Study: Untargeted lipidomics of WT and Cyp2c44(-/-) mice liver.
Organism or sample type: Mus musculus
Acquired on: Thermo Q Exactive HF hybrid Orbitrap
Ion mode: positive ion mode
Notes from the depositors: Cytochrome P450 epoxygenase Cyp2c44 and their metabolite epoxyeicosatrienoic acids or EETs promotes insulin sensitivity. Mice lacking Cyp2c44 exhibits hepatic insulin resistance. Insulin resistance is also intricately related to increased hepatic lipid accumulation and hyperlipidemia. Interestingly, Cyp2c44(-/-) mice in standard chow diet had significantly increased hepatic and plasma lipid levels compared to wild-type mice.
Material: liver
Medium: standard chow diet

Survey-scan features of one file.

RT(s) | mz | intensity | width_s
388 | 690.4337 | 1.1e6 | 13
389 | 814.5610 | 7.7e6 | 6
389 | 357.2998 | 6.4e6 | 4
389 | 341.3052 | 6.3e6 | 12
389 | 904.5547 | 6.0e6 | 5
389 | 838.5613 | 5.4e6 | 6
389 | 989.6579 | 4.9e6 | 4
389 | 896.5671 | 4.8e6 | 4
389 | 374.3264 | 4.7e6 | 4
389 | 860.4939 | 4.6e6 | 5
389 | 419.3496 | 4.4e6 | 5
389 | 470.4205 | 4.3e6 | 10
389 | 798.5293 | 4.2e6 | 5
389 | 464.3131 | 4.1e6 | 7
389 | 844.5361 | 3.7e6 | 6
389 | 822.5523 | 2.9e6 | 4
389 | 881.5717 | 2.8e6 | 6
389 | 442.3887 | 2.8e6 | 5
389 | 898.5823 | 2.8e6 | 5
389 | 886.5476 | 2.7e6 | 5
389 | 339.2894 | 2.7e6 | 5
389 | 684.4239 | 2.6e6 | 4
389 | 388.3053 | 2.5e6 | 3
389 | 808.5707 | 2.3e6 | 5
389 | 928.5566 | 2.2e6 | 6
389 | 638.4034 | 2.1e6 | 4
389 | 467.4100 | 2.1e6 | 5
389 | 662.4399 | 2.0e6 | 6
389 | 481.3131 | 1.9e6 | 6
389 | 484.9555 | 1.9e6 | 6
389 | 479.7131 | 1.9e6 | 6
389 | 480.3827 | 1.9e6 | 3
389 | 344.2618 | 1.8e6 | 4
389 | 482.1207 | 1.7e6 | 6
389 | 882.5902 | 1.6e6 | 7
389 | 512.4300 | 1.5e6 | 6
389 | 314.3416 | 1.5e6 | 5
389 | 592.3605 | 1.3e6 | 5
389 | 489.3914 | 1.3e6 | 12
389 | 660.4242 | 1.3e6 | 4
389 | 465.4065 | 1.2e6 | 3
389 | 820.5501 | 1.2e6 | 7
389 | 834.5312 | 1.2e6 | 5
389 | 884.5273 | 1.2e6 | 6
389 | 495.4393 | 1.2e6 | 8
389 | 802.5245 | 1.1e6 | 3
389 | 589.4452 | 1.1e6 | 7
389 | 610.5068 | 9.7e5 | 17
389 | 328.3211 | 8.8e5 | 7
389 | 414.3941 | 6.1e6 | 3
389 | 458.3473 | 6.0e6 | 5
389 | 666.4341 | 5.7e6 | 4
389 | 397.3674 | 5.7e6 | 3
389 | 680.4505 | 4.6e6 | 5
389 | 652.4191 | 4.4e6 | 5
389 | 810.4925 | 3.9e6 | 5
389 | 796.5136 | 3.5e6 | 5
389 | 514.4458 | 3.4e6 | 5
389 | 530.3210 | 3.2e6 | 4
389 | 714.4716 | 2.7e6 | 5
389 | 718.2549 | 2.6e6 | 3
389 | 658.4081 | 2.0e6 | 4
389 | 479.6947 | 1.7e6 | 5
389 | 748.4514 | 1.7e6 | 3
389 | 484.9741 | 1.7e6 | 5
389 | 772.4768 | 1.5e6 | 4
389 | 692.4500 | 1.4e6 | 3
389 | 686.4024 | 1.4e6 | 4
389 | 545.4185 | 1.1e6 | 8
389 | 804.5029 | 1.1e6 | 3
389 | 474.4151 | 1.1e6 | 5
389 | 914.5786 | 1.0e6 | 6
390 | 856.5716 | 8.7e6 | 5
390 | 688.4557 | 7.6e6 | 3
390 | 298.2742 | 7.1e6 | 5
390 | 369.2400 | 5.6e6 | 4
390 | 644.3928 | 5.4e6 | 5
390 | 748.5130 | 5.2e6 | 4
390 | 686.4402 | 4.9e6 | 4
390 | 683.5447 | 4.4e6 | 3
390 | 313.2736 | 4.3e6 | 3
390 | 694.4661 | 4.3e6 | 4
390 | 806.5543 | 4.0e6 | 5
390 | 285.2214 | 3.8e6 | 5
390 | 334.1863 | 3.5e6 | 56
390 | 432.3320 | 3.1e6 | 4
390 | 868.5349 | 2.8e6 | 9
390 | 606.3772 | 2.4e6 | 3
390 | 608.3572 | 2.3e6 | 5
390 | 738.4694 | 2.3e6 | 5
390 | 672.4226 | 2.3e6 | 5
390 | 676.4190 | 2.2e6 | 4
390 | 750.4921 | 2.2e6 | 5
390 | 666.4686 | 2.1e6 | 4
390 | 479.4097 | 2.1e6 | 8
390 | 862.5064 | 2.0e6 | 5
390 | 562.3864 | 1.9e6 | 6
390 | 584.4888 | 1.8e6 | 5
390 | 826.5257 | 1.7e6 | 6
390 | 408.2232 | 1.7e6 | 5
